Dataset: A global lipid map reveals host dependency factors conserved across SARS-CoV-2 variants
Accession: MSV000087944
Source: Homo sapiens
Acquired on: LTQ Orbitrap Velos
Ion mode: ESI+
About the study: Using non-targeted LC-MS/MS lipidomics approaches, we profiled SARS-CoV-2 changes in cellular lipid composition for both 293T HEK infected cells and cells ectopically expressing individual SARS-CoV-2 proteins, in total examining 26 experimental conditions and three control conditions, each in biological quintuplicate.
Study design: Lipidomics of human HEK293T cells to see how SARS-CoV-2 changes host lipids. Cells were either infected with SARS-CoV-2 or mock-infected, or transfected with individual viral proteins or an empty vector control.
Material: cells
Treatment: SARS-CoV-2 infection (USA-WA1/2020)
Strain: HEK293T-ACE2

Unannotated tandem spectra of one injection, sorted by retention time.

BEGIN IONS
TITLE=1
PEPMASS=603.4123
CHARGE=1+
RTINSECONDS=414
585.3653 100
545.4235 35
571.2128 32
586.4580 27
502.5162 21
484.2296 20
464.2900 12
527.4530 11
553.8660 8
554.5366 7
END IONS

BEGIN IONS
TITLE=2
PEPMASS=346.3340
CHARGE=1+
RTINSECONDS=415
219.1201 100
217.0004 27
328.2812 20
272.2567 11
END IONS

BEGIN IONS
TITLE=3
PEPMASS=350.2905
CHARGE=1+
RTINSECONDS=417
171.1205 100
143.0892 11
133.1046 11
227.2014 10
218.1579 7
115.0938 7
135.0838 6
END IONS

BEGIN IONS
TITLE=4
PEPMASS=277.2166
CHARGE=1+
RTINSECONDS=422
259.1466 100
211.0792 16
135.0187 15
241.1301 10
121.0565 9
149.0646 9
235.1437 7
145.0400 7
107.1311 7
231.0842 6
END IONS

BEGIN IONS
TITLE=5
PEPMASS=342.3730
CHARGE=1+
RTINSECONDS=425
324.3347 100
325.2377 47
300.3530 47
186.2037 28
314.3646 25
266.1642 24
259.3051 23
297.1920 22
308.2127 20
200.1899 20
END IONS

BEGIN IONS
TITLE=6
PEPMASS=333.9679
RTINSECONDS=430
166.9535 100
257.0020 61
167.9763 12
258.0710 11
91.0384 7
240.1764 6
273.3117 5
END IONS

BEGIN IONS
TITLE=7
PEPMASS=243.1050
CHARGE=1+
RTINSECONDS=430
243.1038 100
166.9849 15
157.8967 11
159.8662 10
END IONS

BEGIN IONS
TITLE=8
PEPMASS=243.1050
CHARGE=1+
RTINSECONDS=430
71.0420 100
207.2346 94
169.1240 57
225.1067 42
187.2179 38
155.0938 35
198.2303 26
183.1046 23
116.9250 19
86.0500 18
END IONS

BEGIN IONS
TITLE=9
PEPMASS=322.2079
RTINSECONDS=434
106.0735 100
105.0700 84
107.0763 17
304.2063 14
282.8397 5
289.9191 5
99.9607 5
122.0389 4
END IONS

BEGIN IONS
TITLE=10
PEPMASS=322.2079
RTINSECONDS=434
198.0591 100
305.1486 98
199.0548 90
106.0756 48
105.0511 48
197.0707 27
122.0638 25
121.0448 24
304.3407 21
107.0650 12
END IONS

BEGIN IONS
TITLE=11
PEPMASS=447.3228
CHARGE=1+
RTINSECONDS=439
439.7696 100
430.2712 46
431.3409 34
413.2818 28
403.3784 11
302.2461 8
342.1631 7
392.2383 7
281.1469 7
428.4125 6
END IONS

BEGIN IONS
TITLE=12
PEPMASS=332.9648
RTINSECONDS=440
273.1857 100
255.2057 68
315.2007 48
191.0851 46
241.2770 14
301.3404 12
245.1836 6
209.2023 6
119.1554 6
165.1506 5
END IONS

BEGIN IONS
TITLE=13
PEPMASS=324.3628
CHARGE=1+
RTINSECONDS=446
306.3409 100
307.3009 36
184.1733 29
296.2786 28
242.0063 21
240.3022 14
288.2593 11
268.1328 10
214.1459 8
174.1014 7
END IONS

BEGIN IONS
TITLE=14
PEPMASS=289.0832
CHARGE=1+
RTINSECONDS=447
255.1347 100
272.1432 67
206.9630 20
243.1873 19
227.1930 16
154.0605 13
106.0749 9
228.2236 7
231.9128 7
256.2007 6
END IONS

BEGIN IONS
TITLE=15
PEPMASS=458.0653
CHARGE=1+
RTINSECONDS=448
289.0837 100
291.0791 95
290.0875 22
207.0052 21
209.0007 17
255.0959 9
274.0523 6
272.0569 5
292.0865 4
154.0688 4
END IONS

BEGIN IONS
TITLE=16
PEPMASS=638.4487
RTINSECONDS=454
621.3709 100
255.1917 57
620.6682 19
END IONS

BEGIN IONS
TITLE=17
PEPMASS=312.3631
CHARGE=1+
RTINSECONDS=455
294.2500 100
295.2070 49
172.1978 27
280.1985 27
202.1547 25
186.1188 20
188.0141 19
238.0979 16
284.2278 11
162.0988 10
END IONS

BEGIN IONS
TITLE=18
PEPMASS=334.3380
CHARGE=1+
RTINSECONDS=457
241.2340 100
240.2684 42
91.0677 14
92.0546 7
END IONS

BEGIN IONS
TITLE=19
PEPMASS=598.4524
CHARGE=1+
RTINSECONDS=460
581.2900 100
581.9680 87
END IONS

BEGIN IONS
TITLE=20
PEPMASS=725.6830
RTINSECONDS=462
708.4991 100
283.1726 93
707.4454 61
333.3719 48
255.1595 25
674.0141 20
284.2438 19
553.2800 15
334.3891 15
717.5477 15
END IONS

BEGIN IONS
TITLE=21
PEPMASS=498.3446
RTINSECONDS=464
498.3472 100
184.0739 96
104.1072 56
185.0775 41
186.0783 32
105.1104 21
480.3370 21
END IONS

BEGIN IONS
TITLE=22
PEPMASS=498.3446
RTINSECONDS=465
480.2935 100
184.0122 21
479.3324 16
184.9941 10
185.9828 8
104.0177 7
478.2810 5
END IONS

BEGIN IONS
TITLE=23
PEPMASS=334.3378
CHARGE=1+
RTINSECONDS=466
241.2271 100
240.2520 45
91.0540 14
92.0597 7
END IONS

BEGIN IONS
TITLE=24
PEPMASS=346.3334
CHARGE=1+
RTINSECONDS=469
272.3158 100
254.2769 57
135.0493 24
121.0735 20
136.0874 18
179.9207 18
242.2905 14
149.1205 11
271.3302 10
97.1184 9
END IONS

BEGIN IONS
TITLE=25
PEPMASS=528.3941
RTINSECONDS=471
510.3743 100
184.0173 36
511.4055 10
END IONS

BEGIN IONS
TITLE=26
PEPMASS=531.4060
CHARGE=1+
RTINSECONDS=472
513.4265 100
512.4554 42
184.0186 27
185.0284 12
186.0212 8
END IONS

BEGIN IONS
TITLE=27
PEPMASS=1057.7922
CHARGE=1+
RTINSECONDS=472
529.4011 100
184.0741 88
104.1073 57
530.4047 23
511.3910 15
END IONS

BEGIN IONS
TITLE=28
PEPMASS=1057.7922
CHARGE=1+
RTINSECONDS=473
529.7145 100
632.5482 25
511.4792 19
543.4954 7
528.6776 7
END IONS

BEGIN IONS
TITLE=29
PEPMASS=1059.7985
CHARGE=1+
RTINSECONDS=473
184.0739 100
104.1072 76
530.4042 71
529.4009 50
531.4066 43
185.0776 19
105.1105 12
512.3936 11
511.3907 6
186.0785 6
END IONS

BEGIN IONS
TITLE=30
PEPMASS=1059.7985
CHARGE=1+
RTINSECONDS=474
530.3972 100
529.4056 90
531.3857 33
633.4792 29
632.5163 19
512.3774 14
511.4131 13
634.4935 10
544.4069 6
543.4421 5
END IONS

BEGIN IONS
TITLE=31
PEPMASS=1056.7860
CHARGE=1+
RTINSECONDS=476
184.0739 100
104.1072 75
529.4006 70
528.3943 68
511.3898 10
510.3839 9
END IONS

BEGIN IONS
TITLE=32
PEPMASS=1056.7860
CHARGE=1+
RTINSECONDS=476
528.4020 100
529.3985 91
631.4091 25
632.4666 22
511.4082 18
510.4186 15
542.3987 7
543.4448 7
END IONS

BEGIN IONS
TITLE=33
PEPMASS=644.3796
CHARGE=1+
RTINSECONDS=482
461.2587 100
627.2162 87
148.9944 23
625.6765 6
END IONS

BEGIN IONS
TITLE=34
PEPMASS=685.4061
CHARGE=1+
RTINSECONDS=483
227.1628 100
570.4373 63
667.6501 32
668.5115 26
290.8460 24
666.8627 23
543.5834 22
535.0534 20
233.0554 19
627.4149 19
END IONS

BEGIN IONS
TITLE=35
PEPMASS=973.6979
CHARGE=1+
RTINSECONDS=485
487.2803 100
469.3392 19
346.4194 12
END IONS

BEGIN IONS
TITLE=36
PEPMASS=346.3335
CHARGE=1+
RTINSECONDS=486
272.3069 100
254.2502 45
135.0829 41
328.3200 38
121.1374 33
149.0621 26
95.0438 23
81.0819 19
136.1686 16
270.2886 13
END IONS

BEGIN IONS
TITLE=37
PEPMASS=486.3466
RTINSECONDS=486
345.3276 100
314.3330 6
END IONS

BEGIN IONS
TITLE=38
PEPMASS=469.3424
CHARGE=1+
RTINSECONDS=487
105.0700 100
469.3429 88
365.0862 74
155.0107 63
364.0829 54
315.3396 38
272.2970 30
106.0733 24
254.2868 10
346.3347 9
END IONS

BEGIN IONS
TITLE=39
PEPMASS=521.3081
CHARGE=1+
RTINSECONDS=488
264.2682 100
502.4965 98
232.9264 41
253.0617 41
504.2545 40
166.0977 40
335.3404 40
486.0025 36
264.8933 36
291.3436 35
END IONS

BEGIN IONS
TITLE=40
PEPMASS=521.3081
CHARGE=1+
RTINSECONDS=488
503.4502 100
502.4969 83
504.4203 55
512.7274 34
264.3177 25
463.3372 17
265.1875 14
283.2657 11
422.2242 9
375.2941 8
END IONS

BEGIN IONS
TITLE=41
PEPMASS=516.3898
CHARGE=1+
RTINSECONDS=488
227.1201 100
334.1807 51
184.0635 16
290.1624 4
END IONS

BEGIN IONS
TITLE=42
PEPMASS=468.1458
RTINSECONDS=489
364.0614 100
379.3320 61
451.3240 55
361.2808 34
425.3122 26
450.3777 18
449.4653 7
308.3719 5
390.1843 5
365.0681 5
END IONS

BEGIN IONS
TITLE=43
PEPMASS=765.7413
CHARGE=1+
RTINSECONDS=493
721.9890 100
748.0382 92
723.0834 82
735.2532 73
705.3753 49
503.4266 48
704.5021 47
227.2279 40
540.2126 37
749.2559 34
END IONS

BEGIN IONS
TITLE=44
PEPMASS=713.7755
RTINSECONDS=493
326.2473 100
328.3636 44
695.9516 38
605.5635 30
677.1136 30
652.4086 26
408.1273 24
467.1132 23
648.5830 21
657.6997 20
END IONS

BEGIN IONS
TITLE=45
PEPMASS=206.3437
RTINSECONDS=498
166.1716 100
147.0350 87
END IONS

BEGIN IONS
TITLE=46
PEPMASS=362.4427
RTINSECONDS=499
303.2978 100
317.2463 39
344.2537 34
345.2688 32
276.9910 25
260.2879 24
246.2325 21
269.3371 19
306.2479 17
334.2881 15
END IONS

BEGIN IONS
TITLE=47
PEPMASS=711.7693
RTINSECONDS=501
693.6121 100
326.3678 66
694.3752 51
229.9760 29
653.4221 23
695.4301 22
318.9754 20
675.5154 18
583.5695 17
632.1868 16
END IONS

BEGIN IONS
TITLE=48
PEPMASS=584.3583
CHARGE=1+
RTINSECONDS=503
567.2341 100
327.1804 25
371.1989 10
566.0929 7
END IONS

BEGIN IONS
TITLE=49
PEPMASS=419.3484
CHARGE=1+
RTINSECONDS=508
401.2122 100
355.2168 64
383.4156 30
341.2296 22
387.3654 19
402.3116 19
301.1539 18
299.1692 15
157.1006 13
313.2363 11
END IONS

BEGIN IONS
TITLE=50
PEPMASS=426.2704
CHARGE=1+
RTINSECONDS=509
303.1459 100
302.1327 82
226.1019 27
227.2350 21
301.1670 19
331.2784 9
225.2280 9
106.1177 9
105.0605 8
330.2315 5
END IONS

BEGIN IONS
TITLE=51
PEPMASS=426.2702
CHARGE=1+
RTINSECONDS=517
105.0700 100
106.0733 65
107.0765 11
303.1668 6
331.1967 6
310.3095 5
302.1635 5
END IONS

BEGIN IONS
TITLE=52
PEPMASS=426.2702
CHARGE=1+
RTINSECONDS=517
303.1521 100
302.1490 84
226.1100 30
227.1199 25
225.1258 14
301.1212 10
331.2430 10
106.0894 9
105.0234 8
408.3898 7
END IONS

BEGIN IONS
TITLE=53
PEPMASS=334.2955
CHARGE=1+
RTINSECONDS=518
317.2332 100
316.3143 14
END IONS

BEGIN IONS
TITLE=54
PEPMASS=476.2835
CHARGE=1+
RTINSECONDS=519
459.2797 100
458.3460 72
415.3223 60
433.3029 20
343.4140 17
131.9414 16
309.1096 14
342.3375 14
327.3551 11
420.4192 11
END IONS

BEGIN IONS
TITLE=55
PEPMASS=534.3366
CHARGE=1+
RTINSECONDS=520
401.1947 100
289.1253 23
516.3693 22
517.3107 19
290.2213 19
476.2338 12
498.3084 11
116.0210 11
515.5795 7
255.1694 7
END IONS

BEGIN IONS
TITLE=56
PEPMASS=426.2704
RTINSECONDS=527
105.0701 100
106.0734 70
107.0768 11
331.1973 10
303.1665 7
330.1964 5
302.1628 5
226.1322 4
308.2971 4
100.1123 4
END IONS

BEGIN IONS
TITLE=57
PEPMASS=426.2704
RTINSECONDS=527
303.1289 100
302.1599 87
226.0771 33
227.0871 18
301.1404 17
225.0995 15
331.1673 10
105.0405 8
106.0241 6
330.1949 5
END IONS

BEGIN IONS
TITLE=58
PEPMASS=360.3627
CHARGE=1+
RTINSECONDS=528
268.2688 100
240.2335 51
119.0260 44
342.2398 18
91.0773 16
278.2266 14
315.2607 13
343.2946 11
277.2594 7
184.2302 6
END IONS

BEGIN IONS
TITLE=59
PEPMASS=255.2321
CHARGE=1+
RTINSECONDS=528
255.2324 100
199.1488 1
END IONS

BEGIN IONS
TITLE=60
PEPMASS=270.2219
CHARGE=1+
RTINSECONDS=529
252.2098 100
225.9838 45
253.2229 38
166.1972 13
177.0866 11
210.1313 11
156.0816 8
167.9793 7
213.2312 7
235.1971 5
END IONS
